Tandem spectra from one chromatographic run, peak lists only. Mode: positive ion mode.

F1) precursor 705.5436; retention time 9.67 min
115.1111 : 34, 117.0918 : 30, 159.1384 : 9, 173.1530 : 100
174.1556 : 9, 175.1332 : 22, 203.1663 : 6, 231.1947 : 64
232.1979 : 18, 233.1750 : 43, 261.2020 : 7, 289.2363 : 23
290.2364 : 8, 291.2179 : 30, 292.2157 : 8, 309.2766 : 18
310.2833 : 11, 347.2771 : 12, 349.2597 : 13, 407.2955 : 17
503.3597 : 7, 639.4647 : 11, 697.4990 : 7, 702.1828 : 6
702.5093 : 20, 702.6153 : 11, 702.9965 : 10, 703.5082 : 12
703.6220 : 7, 703.9980 : 28

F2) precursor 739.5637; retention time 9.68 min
117.0902 : 6, 173.1527 : 6, 231.1964 : 3, 714.0406 : 3
728.5602 : 4, 735.4936 : 7, 735.9968 : 21, 736.4988 : 22
736.5707 : 87, 736.9943 : 8, 737.0698 : 100, 737.5068 : 5
737.5712 : 42

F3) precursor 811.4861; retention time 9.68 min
115.1103 : 4, 116.1165 : 3, 117.0905 : 5, 173.1518 : 8
175.1342 : 5, 232.2000 : 4, 725.5321 : 6, 726.0318 : 7
726.5288 : 3, 727.5095 : 99, 728.0109 : 100, 728.5114 : 54
729.0120 : 20, 729.5224 : 4, 735.4749 : 5, 741.9218 : 3
787.4688 : 3, 808.4647 : 5, 808.5947 : 4, 809.4866 : 5
809.6130 : 16

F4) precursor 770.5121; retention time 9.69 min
111.0569 : 7, 115.0713 : 7, 155.0531 : 7, 201.0251 : 8
243.0639 : 6, 299.1321 : 7, 423.2273 : 7, 503.8058 : 7
545.3490 : 6, 612.4678 : 7, 618.5298 : 6, 692.4397 : 7
693.5703 : 7, 698.9932 : 12, 727.3884 : 7, 727.5075 : 100
727.7048 : 6, 728.0115 : 91, 728.4080 : 7, 728.5116 : 40
729.0126 : 21, 735.4854 : 8, 736.1116 : 6, 736.4858 : 10
744.4847 : 13, 745.4803 : 13, 745.8802 : 7, 746.4811 : 7
758.9796 : 7, 767.2177 : 7, 767.6804 : 7, 768.5660 : 8

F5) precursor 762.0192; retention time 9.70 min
117.0913 : 12, 349.2610 : 6, 351.2256 : 6, 389.2515 : 10
467.3016 : 7, 490.3619 : 6, 505.3317 : 6, 554.3981 : 6
717.7421 : 6, 726.9810 : 6, 727.5053 : 100, 728.0109 : 86
728.2125 : 6, 728.5065 : 58, 729.0144 : 29, 729.5150 : 9
735.4935 : 7, 741.9954 : 10, 742.5129 : 13, 742.9929 : 10
743.9756 : 6, 755.2324 : 6, 757.9762 : 8, 758.4758 : 8
758.5928 : 14, 759.0662 : 13, 759.2267 : 10, 759.5694 : 25
759.8984 : 13, 760.2419 : 11

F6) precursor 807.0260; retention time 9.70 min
115.1118 : 13, 157.1172 : 4, 173.1562 : 15, 235.1541 : 4
273.2016 : 4, 386.8062 : 4, 405.3204 : 6, 719.5222 : 4
722.5502 : 14, 723.0576 : 16, 723.5471 : 15, 724.0571 : 6
725.0324 : 31, 725.5332 : 45, 725.8718 : 4, 726.0369 : 19
726.5374 : 9, 727.5081 : 86, 728.0085 : 100, 728.2723 : 4
728.5110 : 42, 729.0133 : 29, 729.5162 : 8, 730.0134 : 6
735.4932 : 5, 743.8509 : 4, 770.9954 : 4, 804.0768 : 13
804.5247 : 10, 804.5869 : 15, 805.0809 : 5

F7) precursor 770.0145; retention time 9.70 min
116.0758 : 8, 117.0855 : 12, 214.9960 : 8, 300.0923 : 7
328.7567 : 6, 368.2003 : 7, 373.1764 : 7, 432.1907 : 7
485.2639 : 7, 543.2803 : 7, 599.3648 : 6, 650.4125 : 6
714.9538 : 7, 720.4878 : 7, 727.5063 : 100, 728.0071 : 71
728.5109 : 35, 729.0142 : 16, 729.5305 : 10, 730.0182 : 7
735.5017 : 12, 735.9969 : 11, 743.0035 : 9, 743.4980 : 10
744.4754 : 10, 744.4987 : 10, 744.9855 : 7, 745.4778 : 9
745.9614 : 10, 746.0064 : 6, 746.1192 : 6, 746.4816 : 9
747.0101 : 7, 767.4783 : 11, 767.5750 : 9, 768.0749 : 10

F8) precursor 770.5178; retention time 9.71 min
100.1087 : 8, 113.1133 : 7, 117.0868 : 8, 196.9864 : 7
202.0977 : 7, 300.0956 : 7, 327.7552 : 7, 405.3340 : 7
482.7749 : 7, 483.7714 : 7, 534.8973 : 7, 560.9238 : 8
579.4189 : 7, 598.9435 : 8, 628.8820 : 8, 675.4015 : 7
712.9667 : 8, 714.0395 : 7, 717.0389 : 8, 727.5075 : 100
728.0094 : 69, 728.5123 : 30, 729.0095 : 13, 729.5151 : 11
735.4934 : 11, 736.0029 : 9, 737.0094 : 7, 738.0222 : 7
744.4963 : 8, 745.4759 : 11, 746.4883 : 7, 754.2435 : 8
757.1073 : 8, 767.0865 : 7, 768.0739 : 11, 768.5635 : 9

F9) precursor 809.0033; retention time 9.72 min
115.1120 : 6, 117.0933 : 4, 173.1521 : 7, 175.1317 : 5
185.1338 : 4, 231.1894 : 5, 429.2857 : 3, 487.3233 : 5
571.3355 : 4, 628.5879 : 3, 720.0981 : 4, 723.0568 : 4
723.5577 : 5, 725.0306 : 30, 725.5304 : 17, 725.8822 : 4
726.0328 : 27, 726.5369 : 10, 726.6967 : 4, 727.0417 : 4
727.5074 : 100, 728.0095 : 93, 728.1208 : 3, 728.5116 : 43
729.0095 : 13, 729.5140 : 5, 730.5230 : 4, 744.4635 : 3
788.5656 : 3, 804.4841 : 3, 805.0854 : 3, 806.4397 : 4
806.5393 : 11, 807.0430 : 4, 807.4901 : 5

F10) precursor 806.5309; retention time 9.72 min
108.0851 : 5, 117.0898 : 7, 173.1559 : 12, 175.1270 : 4
175.1563 : 4, 204.0838 : 4, 231.2013 : 6, 233.1741 : 8
261.2069 : 4, 487.3243 : 5, 490.3089 : 4, 497.3247 : 5
617.4374 : 5, 644.4631 : 5, 722.5496 : 13, 723.0487 : 28
723.5622 : 10, 724.0544 : 5, 725.0336 : 65, 725.1190 : 4
725.5300 : 70, 726.0391 : 19, 726.5259 : 8, 727.5080 : 89
728.0085 : 100, 728.5117 : 37, 729.0104 : 12, 739.4974 : 4
771.0366 : 5, 801.0986 : 6, 802.5988 : 12, 803.5816 : 6
803.6177 : 7, 803.9813 : 7, 804.0740 : 12, 804.5795 : 15

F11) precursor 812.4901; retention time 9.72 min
118.0915 : 4, 158.1231 : 4, 173.1499 : 8, 174.1564 : 4
191.0822 : 4, 231.1963 : 4, 369.2653 : 4, 497.9945 : 5
539.4407 : 5, 604.4299 : 4, 612.4824 : 4, 687.6296 : 5
704.6935 : 4, 718.3705 : 4, 723.2920 : 4, 726.5220 : 4
727.0371 : 6, 727.5075 : 100, 728.0099 : 99, 728.2625 : 4
728.5089 : 67, 728.6997 : 6, 729.0093 : 25, 733.0108 : 6
733.5309 : 4, 735.0115 : 4, 735.4917 : 6, 747.5098 : 4
774.3821 : 4, 774.8026 : 4, 776.0040 : 4, 787.4772 : 5
809.6224 : 7, 810.1146 : 7, 810.6143 : 4, 812.4791 : 11

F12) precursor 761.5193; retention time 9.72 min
102.0656 : 7, 108.0831 : 6, 173.1561 : 8, 175.1292 : 9
190.0832 : 6, 233.1751 : 7, 371.2393 : 5, 438.3002 : 6
438.8207 : 6, 612.4234 : 5, 640.4116 : 5, 675.7684 : 6
677.4802 : 5, 679.4667 : 6, 714.0289 : 7, 726.4608 : 5
727.5072 : 100, 728.0120 : 99, 728.5030 : 37, 729.0121 : 15
735.4858 : 5, 737.5051 : 9, 738.5006 : 6, 742.5045 : 6
743.9971 : 7, 744.9898 : 5, 753.9159 : 7, 754.5532 : 9
755.5162 : 6, 758.5630 : 8, 758.8041 : 6, 759.0579 : 9
759.1656 : 6, 759.2361 : 19, 759.5670 : 8, 759.6129 : 9

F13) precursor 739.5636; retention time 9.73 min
115.1112 : 5, 117.0907 : 7, 173.1541 : 6, 231.1966 : 3
735.4941 : 11, 735.9976 : 14, 736.4977 : 21, 736.5695 : 96
737.0000 : 12, 737.0693 : 100, 737.5052 : 4, 737.5722 : 41

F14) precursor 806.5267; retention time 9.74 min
115.1138 : 4, 119.0658 : 5, 173.1533 : 6, 174.0662 : 4
185.1409 : 4, 233.1771 : 4, 255.2203 : 4, 301.2197 : 4
371.2364 : 4, 715.0285 : 4, 722.2396 : 4, 722.5522 : 29
723.0579 : 17, 723.5605 : 7, 725.0298 : 64, 725.5320 : 28
726.0308 : 34, 726.0970 : 5, 726.4025 : 4, 726.5273 : 9
727.5083 : 100, 727.5889 : 4, 727.8257 : 4, 728.0078 : 68
728.5098 : 43, 729.0096 : 5, 729.5292 : 5, 733.4874 : 4
739.5142 : 6, 802.5978 : 5, 803.0834 : 5, 803.6390 : 4
803.9769 : 4, 804.0831 : 15, 804.4905 : 6, 804.5764 : 8

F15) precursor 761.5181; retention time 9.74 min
117.0865 : 8, 175.1368 : 7, 183.0853 : 7, 233.1756 : 7
247.0571 : 8, 251.1993 : 7, 283.2621 : 7, 289.1691 : 7
348.2587 : 7, 427.8085 : 8, 467.2975 : 8, 523.0457 : 9
603.9221 : 8, 646.0040 : 7, 714.0312 : 10, 716.5285 : 10
727.0134 : 7, 727.4163 : 7, 727.5085 : 93, 728.0073 : 100
728.5119 : 48, 729.0143 : 25, 740.2227 : 8, 741.0342 : 7
741.9967 : 11, 742.4923 : 11, 743.0023 : 8, 754.2331 : 7
756.8836 : 8, 757.4766 : 11, 758.5701 : 8, 759.0483 : 16
759.2240 : 11, 759.5682 : 27, 759.6232 : 11, 759.9042 : 24

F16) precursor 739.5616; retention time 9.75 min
115.1095 : 4, 173.1536 : 7, 714.0417 : 3, 735.4953 : 10
735.9974 : 20, 736.4989 : 20, 736.5685 : 84, 737.0004 : 8
737.0713 : 100, 737.4952 : 4, 737.5712 : 44

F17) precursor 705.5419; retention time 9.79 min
115.0740 : 16, 115.1110 : 40, 116.0800 : 6, 117.0906 : 78
118.0952 : 8, 145.1194 : 3, 159.1375 : 9, 166.1218 : 4
173.1179 : 8, 173.1532 : 100, 174.1469 : 9, 175.1325 : 77
176.1345 : 10, 191.1647 : 3, 203.1638 : 11, 231.1942 : 20
232.1985 : 4, 233.1749 : 61, 234.1762 : 5, 243.1758 : 6
261.2046 : 5, 270.2189 : 4, 289.2348 : 7, 291.2159 : 32
298.7332 : 4, 349.2534 : 8, 365.2822 : 4, 367.2719 : 4
405.3329 : 7, 407.3024 : 10, 408.3021 : 6, 425.2990 : 5
465.3458 : 8, 466.3532 : 6, 599.4522 : 4, 702.6285 : 5

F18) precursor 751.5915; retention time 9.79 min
113.0963 : 34, 115.1105 : 86, 117.0917 : 81, 137.1045 : 30
173.1528 : 100, 174.8906 : 34, 185.1353 : 36, 190.9146 : 29
204.1519 : 37, 217.1820 : 29, 233.1792 : 29, 289.2365 : 47
298.7332 : 33, 350.2722 : 31, 385.8095 : 29, 389.7677 : 39
408.2893 : 34, 481.3648 : 39, 601.5834 : 29, 617.5212 : 31
715.0331 : 34, 715.5489 : 27, 717.0351 : 56, 728.0380 : 36
743.5573 : 77, 747.5259 : 51, 748.8801 : 36, 749.0705 : 56
749.5815 : 61, 749.8380 : 30, 750.0644 : 77

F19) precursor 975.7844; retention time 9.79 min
174.1237 : 83, 269.7325 : 63, 301.2194 : 80, 390.2506 : 73
545.3533 : 63, 727.1949 : 100, 728.0043 : 73, 787.9457 : 70
896.6770 : 93, 897.2164 : 77, 899.1569 : 67, 971.7246 : 73
972.2313 : 63, 973.7486 : 77

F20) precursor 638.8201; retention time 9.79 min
115.1120 : 33, 117.0905 : 42, 173.1531 : 61, 175.1335 : 23
231.1935 : 20, 233.1740 : 52, 234.1761 : 11, 241.2021 : 13
243.1764 : 13, 269.7188 : 34, 270.2257 : 12, 289.2381 : 15
290.2275 : 13, 291.2133 : 15, 298.7368 : 15, 299.2387 : 18
301.2159 : 12, 302.2416 : 13, 327.7633 : 16, 328.2586 : 23
356.7778 : 20, 365.7815 : 13, 385.8068 : 16, 407.2928 : 11
424.3158 : 11, 443.8422 : 13, 482.8709 : 12, 631.4854 : 14
635.4918 : 16, 635.9863 : 13, 636.8123 : 94, 637.1482 : 100

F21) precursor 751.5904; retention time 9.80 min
115.1107 : 50, 117.0890 : 27, 157.1242 : 23, 173.1548 : 100
174.1568 : 45, 231.1951 : 36, 233.1766 : 25, 289.2436 : 22
298.7397 : 18, 299.2427 : 17, 342.9175 : 18, 350.2608 : 19
443.1665 : 21, 463.3573 : 24, 573.4374 : 21, 617.4988 : 21
688.6094 : 24, 705.0676 : 18, 714.0352 : 25, 714.5392 : 56
715.0503 : 28, 716.5154 : 29, 729.5554 : 19, 743.0649 : 38
743.5475 : 19, 744.0584 : 26, 747.0200 : 26, 748.0378 : 40
749.5394 : 19

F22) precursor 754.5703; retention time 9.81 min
115.1129 : 8, 117.0903 : 16, 137.1068 : 4, 145.1193 : 4
173.1549 : 24, 174.1566 : 5, 175.1311 : 8, 231.1497 : 4
232.2012 : 8, 233.1725 : 6, 251.1847 : 4, 269.7202 : 6
272.1933 : 3, 272.6954 : 3, 289.2356 : 6, 301.2089 : 3
405.3197 : 5, 485.3596 : 3, 688.6094 : 5, 694.0355 : 3
727.5123 : 9, 743.0557 : 8, 744.0691 : 5, 745.5538 : 3
745.9880 : 5, 751.0906 : 3, 751.5713 : 100, 752.0746 : 95
752.5773 : 49, 752.7639 : 4

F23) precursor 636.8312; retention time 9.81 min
115.1108 : 56, 117.0906 : 32, 145.1217 : 44, 160.1407 : 31
173.1522 : 97, 175.1343 : 100, 231.1949 : 30, 233.1740 : 80
241.2081 : 34, 243.1765 : 33, 269.7222 : 51, 289.2353 : 38
298.7392 : 82, 299.2408 : 46, 301.2192 : 33, 327.7591 : 38
328.2661 : 41, 347.2803 : 31, 356.7783 : 76, 357.2835 : 36
379.9622 : 35, 385.8026 : 38, 596.4689 : 31, 626.9778 : 38
633.5816 : 35, 634.1810 : 29, 634.4861 : 36, 634.9758 : 33

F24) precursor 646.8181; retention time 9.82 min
115.1115 : 7, 117.0903 : 9, 173.1536 : 14, 214.1543 : 4
231.1939 : 5, 233.1752 : 10, 241.2004 : 6, 243.1769 : 5
272.1972 : 4, 301.2180 : 4, 359.2543 : 4, 429.2831 : 5
621.4129 : 4, 637.4851 : 5, 637.8191 : 7, 638.4694 : 18
638.8007 : 17, 639.1398 : 7, 639.4664 : 4, 640.1215 : 4
642.8223 : 4, 643.1570 : 10, 643.4923 : 7, 643.8279 : 6
644.1432 : 88, 644.4777 : 100, 644.8112 : 51, 645.1462 : 27

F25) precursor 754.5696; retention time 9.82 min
115.1116 : 8, 117.0910 : 4, 173.1526 : 15, 174.1548 : 9
175.1313 : 6, 231.1939 : 6, 233.1783 : 3, 311.2259 : 3
407.3002 : 5, 487.3268 : 3, 743.0611 : 6, 743.5573 : 6
747.0264 : 3, 751.0257 : 4, 751.0750 : 3, 751.5724 : 95
752.0767 : 100, 752.5772 : 49

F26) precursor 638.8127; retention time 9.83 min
115.0736 : 6, 115.1122 : 12, 117.0900 : 32, 173.1533 : 36
174.1565 : 6, 175.1310 : 17, 231.1944 : 20, 233.1747 : 20
234.1787 : 10, 241.1969 : 11, 250.2004 : 8, 269.7180 : 13
270.2189 : 12, 272.1985 : 7, 291.2163 : 7, 298.7370 : 17
311.2146 : 6, 327.7580 : 10, 340.9360 : 6, 347.2722 : 7
357.2849 : 7, 360.2815 : 6, 385.8077 : 6, 398.9735 : 8
405.3203 : 6, 407.2992 : 6, 414.8241 : 7, 437.6830 : 6
635.4933 : 6, 635.9968 : 7, 636.8177 : 100, 637.1514 : 81
638.8092 : 9

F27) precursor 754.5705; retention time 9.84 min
115.1112 : 7, 117.0903 : 10, 173.1534 : 19, 174.1572 : 3
175.1343 : 5, 231.1957 : 10, 233.1753 : 9, 429.2832 : 3
743.0664 : 7, 743.5613 : 3, 751.5742 : 86, 752.0757 : 100
752.5773 : 59

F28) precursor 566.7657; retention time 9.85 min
117.0910 : 36, 173.1517 : 46, 174.1552 : 39, 175.1315 : 28
214.1553 : 27, 231.1965 : 52, 233.1748 : 44, 270.2211 : 41
272.1985 : 46, 305.2111 : 38, 321.2194 : 32, 327.7552 : 44
347.2821 : 32, 380.9499 : 27, 385.8024 : 35, 414.8211 : 33
559.4237 : 76, 559.7611 : 79, 560.0876 : 56, 560.4361 : 31
561.0778 : 89, 561.4188 : 100, 561.7462 : 89, 562.0408 : 26
562.0776 : 45, 563.3876 : 37, 565.0878 : 40

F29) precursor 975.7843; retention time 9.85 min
277.2220 : 71, 292.2231 : 65, 348.2770 : 61, 638.3354 : 65
886.7231 : 65, 888.1741 : 61, 900.7679 : 61, 965.5916 : 71
971.7042 : 45, 972.2097 : 100, 972.9016 : 71, 973.7509 : 87

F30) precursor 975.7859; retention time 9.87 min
97.0648 : 59, 139.1138 : 63, 214.1630 : 51, 215.9911 : 51
309.2813 : 46, 339.2826 : 46, 599.4969 : 39, 601.5040 : 59
604.7523 : 51, 644.4276 : 51, 657.4688 : 49, 726.9053 : 59
727.9885 : 49, 752.0716 : 56, 870.1588 : 46, 881.7514 : 41
900.7532 : 37, 931.6139 : 54, 971.7257 : 39, 973.7407 : 100
974.1976 : 76

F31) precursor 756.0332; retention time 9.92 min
101.0969 : 9, 108.0871 : 8, 115.1094 : 9, 118.0935 : 7
147.0368 : 7, 173.1574 : 12, 177.1033 : 7, 188.1037 : 10
227.0841 : 9, 232.9335 : 7, 236.9529 : 7, 255.1676 : 9
290.7293 : 6, 309.7043 : 12, 331.1868 : 7, 350.8862 : 6
367.2446 : 7, 367.7345 : 7, 503.3456 : 7, 589.9319 : 7
684.7385 : 7, 718.5198 : 8, 724.4896 : 16, 725.5062 : 9
735.4802 : 7, 735.9852 : 18, 736.4972 : 10, 746.8950 : 9
748.6619 : 8, 751.9131 : 9, 752.0749 : 25, 752.5730 : 24
753.0753 : 15, 753.2985 : 9, 754.0479 : 100, 756.0237 : 28

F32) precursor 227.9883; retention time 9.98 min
97.9688 : 13, 99.9694 : 21, 100.9299 : 6, 105.0333 : 14
107.9528 : 7, 114.9721 : 17, 116.9620 : 8, 117.9790 : 13
118.9376 : 13, 125.9615 : 7, 128.9508 : 25, 129.9782 : 7
131.9722 : 8, 137.9552 : 7, 139.9874 : 7, 140.9936 : 7
141.9182 : 8, 141.9579 : 7, 142.9605 : 15, 143.9599 : 14
143.9927 : 7, 145.9304 : 50, 149.0615 : 8, 159.9705 : 11
160.9050 : 7, 161.9695 : 9, 162.9721 : 8, 163.9394 : 100
163.9634 : 16, 181.9506 : 55, 184.7782 : 8, 186.9557 : 42
189.8939 : 7, 197.0141 : 7, 203.9292 : 7, 204.9666 : 34

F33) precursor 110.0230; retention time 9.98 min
90.0084 : 69, 98.9619 : 31, 99.0128 : 100, 100.0111 : 63
100.9564 : 31, 101.0126 : 47

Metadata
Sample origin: Homo sapiens
MS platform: maXis
Sample: material: skin swab
Title: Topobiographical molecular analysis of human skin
